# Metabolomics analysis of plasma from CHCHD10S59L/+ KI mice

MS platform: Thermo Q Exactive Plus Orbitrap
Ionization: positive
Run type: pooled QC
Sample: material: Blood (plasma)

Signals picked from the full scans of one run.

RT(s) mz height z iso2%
622 166.084 4.3e6 1 -
624 198.088 4.0e6 1 -
625 550.315 6.8e7 1 5
625 572.297 4.8e6 1 -
626 132.102 4.1e6 - -
627 510.320 4.0e6 - -
630 175.108 1.5e7 1 1
631 161.092 8.2e6 1 1
633 590.310 3.1e6 1 -
634 550.315 1.4e7 1 -
640 173.092 3.5e7 1 -
640 145.097 9.1e6 1 -
643 166.087 3.4e6 1 -
643 138.055 9.7e6 1 -
643 179.005 8.2e6 1 -
644 214.059 6.4e6 1 8
645 198.085 9.1e6 1 1
645 176.103 3.7e7 1 -
645 159.077 3.3e7 1 1
645 132.077 4.3e6 1 -
645 552.331 2.8e7 1 5
646 143.082 3.9e6 1 -
653 162.113 1.2e7 1 -
653 132.077 7.4e6 1 -
653 104.108 6.5e6 1 -
653 204.124 3.8e6 - -
659 239.064 1.5e7 1 1
659 255.038 1.2e7 1 7
660 229.155 3.9e6 1 -
660 171.077 4.8e6 1 -
660 143.082 4.3e6 1 -
661 217.082 1.9e8 1 1
661 189.087 4.9e7 1 -
661 166.054 3.8e7 1 4
661 276.102 8.8e6 1 5
661 102.056 4.4e6 1 -
661 149.027 5.3e6 1 6
661 562.085 5.3e6 1 6
663 293.099 4.4e6 - -
664 346.010 4.3e7 1 2
664 302.020 5.6e6 1 -
670 162.113 7.0e6 1 -
670 132.077 6.2e6 1 -
670 104.108 4.4e6 - -
672 162.113 7.7e6 1 -
672 132.077 6.4e6 1 -
672 104.108 4.5e6 1 -
674 148.043 8.9e6 1 6
677 162.113 7.0e6 1 -
677 132.077 5.7e6 1 -
677 104.108 4.6e6 - -
680 309.193 5.2e6 1 -
684 162.113 5.3e6 1 -
684 104.108 3.3e6 1 -
685 144.102 6.6e6 1 -
685 132.077 4.2e6 - -
686 132.102 3.9e6 1 -
687 229.119 3.6e6 1 -
687 293.099 6.3e7 1 2
687 132.077 3.9e6 1 -
694 132.077 3.8e6 - -
700 442.221 3.3e6 1 4
710 412.211 5.5e6 1 -
716 424.211 5.0e6 1 3
720 412.211 4.1e7 1 3
720 212.103 3.6e6 1 -
721 476.797 3.7e7 2 -
722 428.205 7.1e6 1 3
723 276.120 4.0e6 1 -
727 476.291 4.2e6 - -
728 475.789 7.5e6 - -
734 469.789 3.4e6 2 -
735 464.284 3.2e6 - -
736 462.781 7.0e7 2 -
736 463.784 1.3e7 1 -
747 148.043 5.8e6 1 5
747 205.082 3.6e6 1 1
747 398.195 9.2e6 1 3
748 455.774 5.5e6 1 -
758 448.766 8.0e6 2 -
758 427.742 6.8e6 2 -
771 427.742 8.1e6 2 -
773 434.750 1.0e7 2 -
783 157.170 1.5e7 1 -
789 112.087 8.7e6 1 -
789 95.061 3.1e6 1 -
793 219.098 4.7e6 1 1
803 110.072 2.5e7 1 -
804 156.077 6.5e7 1 -
814 175.119 1.4e8 1 -
817 349.018 7.7e6 1 39
818 288.156 4.1e6 1 1
851 185.056 7.5e6 1 1
851 126.103 1.4e7 1 -
851 109.077 8.8e6 1 -
857 116.071 1.1e7 - -
857 133.098 7.7e6 1 1
859 288.156 7.5e6 1 1
877 147.113 7.0e7 1 -
877 84.082 8.2e6 1 -
